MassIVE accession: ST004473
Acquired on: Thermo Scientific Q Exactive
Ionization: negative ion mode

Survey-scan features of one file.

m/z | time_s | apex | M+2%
232.013 | 700 | 7.0e4 | -
138.056 | 700 | 6.9e4 | -
326.097 | 700 | 6.7e4 | -
156.078 | 700 | 6.4e4 | -
308.129 | 700 | 6.2e4 | -
95.976 | 700 | 6.1e4 | -
134.036 | 700 | 5.6e4 | -
168.070 | 700 | 5.1e4 | -
85.018 | 700 | 5.1e4 | -
117.033 | 701 | 3.6e5 | -
369.153 | 701 | 3.1e5 | -
378.908 | 701 | 3.1e5 | -
120.057 | 701 | 3.1e5 | -
453.163 | 701 | 2.6e5 | -
205.051 | 701 | 2.5e5 | -
370.930 | 701 | 2.5e5 | -
104.062 | 701 | 2.3e5 | -
174.037 | 701 | 1.6e5 | -
151.059 | 701 | 1.4e5 | -
161.045 | 701 | 1.1e5 | -
145.003 | 701 | 8.3e4 | -
225.054 | 701 | 7.7e4 | -
353.149 | 701 | 7.5e4 | -
86.024 | 701 | 6.8e4 | -
219.046 | 701 | 6.5e4 | -
226.083 | 701 | 4.4e4 | -
393.142 | 702 | 4.0e5 | -
211.073 | 702 | 3.2e5 | -
316.171 | 702 | 2.8e5 | -
433.160 | 702 | 2.3e5 | -
186.077 | 702 | 2.2e5 | -
77.015 | 702 | 2.2e5 | -
99.027 | 702 | 1.8e5 | -
232.077 | 702 | 1.6e5 | -
113.024 | 702 | 1.5e5 | -
343.074 | 702 | 1.1e5 | -
121.033 | 702 | 1.1e5 | -
367.154 | 702 | 1.0e5 | -
116.025 | 702 | 9.8e4 | -
249.069 | 702 | 9.7e4 | -
413.116 | 702 | 9.4e4 | -
417.322 | 702 | 8.7e4 | -
230.078 | 702 | 8.5e4 | -
392.139 | 702 | 7.8e4 | -
377.912 | 702 | 6.8e4 | -
343.066 | 702 | 6.7e4 | -
455.142 | 702 | 6.2e4 | -
182.066 | 702 | 6.1e4 | -
377.907 | 702 | 5.7e4 | -
247.076 | 702 | 5.7e4 | -
543.193 | 702 | 5.6e4 | -
156.027 | 704 | 4.1e5 | -
564.225 | 704 | 4.0e5 | -
309.132 | 704 | 3.8e5 | -
377.139 | 704 | 3.6e5 | -
153.059 | 704 | 3.0e5 | -
239.077 | 704 | 2.7e5 | -
373.126 | 704 | 2.2e5 | -
378.913 | 704 | 2.1e5 | -
317.118 | 704 | 1.9e5 | -
71.013 | 704 | 1.8e5 | -
152.056 | 704 | 9.5e4 | -
136.024 | 704 | 9.1e4 | -
327.088 | 704 | 8.9e4 | -
137.024 | 704 | 8.2e4 | -
107.053 | 704 | 7.5e4 | -
378.386 | 704 | 6.5e4 | -
372.129 | 704 | 5.6e4 | -
152.047 | 704 | 5.5e4 | -
513.183 | 704 | 5.3e4 | -
193.062 | 704 | 5.3e4 | -
118.082 | 705 | 4.1e5 | -
243.091 | 705 | 2.6e5 | -
379.381 | 705 | 2.6e5 | -
105.072 | 705 | 2.3e5 | -
563.230 | 705 | 1.4e5 | -
130.041 | 705 | 1.2e5 | -
376.142 | 705 | 1.1e5 | -
99.009 | 705 | 1.0e5 | -
378.383 | 705 | 6.8e4 | -
234.981 | 705 | 6.0e4 | -
269.086 | 705 | 5.9e4 | -
138.067 | 705 | 5.2e4 | -
378.377 | 705 | 4.6e4 | -
103.031 | 705 | 4.4e4 | -
225.015 | 705 | 4.1e4 | -
141.070 | 707 | 9.0e4 | -
121.033 | 707 | 8.6e4 | -
390.294 | 707 | 5.4e4 | -
307.113 | 707 | 3.8e4 | -
207.031 | 707 | 3.6e4 | -
380.146 | 708 | 8.4e4 | -
183.060 | 708 | 7.0e4 | -
266.076 | 708 | 6.2e4 | -
136.040 | 708 | 5.2e4 | -
155.071 | 708 | 5.0e4 | -
573.215 | 708 | 3.7e4 | -
148.044 | 711 | 1.9e5 | -
262.123 | 711 | 1.7e5 | -
331.097 | 711 | 9.5e4 | -
